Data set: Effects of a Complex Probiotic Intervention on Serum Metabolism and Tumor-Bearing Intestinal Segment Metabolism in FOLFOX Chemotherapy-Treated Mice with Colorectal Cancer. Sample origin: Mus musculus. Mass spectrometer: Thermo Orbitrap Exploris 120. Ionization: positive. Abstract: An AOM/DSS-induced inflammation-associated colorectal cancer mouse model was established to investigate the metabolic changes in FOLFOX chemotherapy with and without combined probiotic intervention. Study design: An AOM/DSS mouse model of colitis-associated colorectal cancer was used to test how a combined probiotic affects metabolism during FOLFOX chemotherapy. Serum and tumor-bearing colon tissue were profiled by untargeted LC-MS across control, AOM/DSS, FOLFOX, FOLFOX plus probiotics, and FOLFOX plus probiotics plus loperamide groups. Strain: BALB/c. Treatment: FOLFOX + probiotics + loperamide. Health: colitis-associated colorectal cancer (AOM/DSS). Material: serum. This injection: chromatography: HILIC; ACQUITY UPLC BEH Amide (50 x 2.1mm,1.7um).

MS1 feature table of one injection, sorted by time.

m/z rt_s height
146.980 49 3.8e5
110.071 49 2.7e5
881.505 49 2.5e5
139.050 49 2.4e5
207.076 49 2.1e5
209.074 49 2.0e5
388.342 49 1.5e5
818.628 49 1.5e5
157.076 49 1.4e5
176.090 49 1.2e5
304.108 49 9.3e4
790.553 49 9.3e4
468.389 49 7.9e4
186.221 49 9.9e5
903.580 49 3.5e5
820.640 49 3.1e5
90.055 49 2.5e5
118.086 49 2.3e5
909.535 49 1.8e5
385.306 49 1.7e5
556.442 49 1.3e5
772.493 49 1.3e5
791.569 49 1.1e5
335.222 50 5.7e5
416.301 50 4.1e5
317.211 50 3.8e5
526.431 50 2.5e5
188.082 50 2.0e5
372.274 51 5.0e5
319.227 51 3.7e5
301.216 51 3.6e5
377.230 51 2.9e5
400.306 51 2.2e5
139.112 51 1.4e5
388.269 51 1.3e5
788.518 51 1.1e5
921.591 51 1.0e5
678.470 51 1.0e5
103.050 51 3.1e5
188.201 51 1.9e5
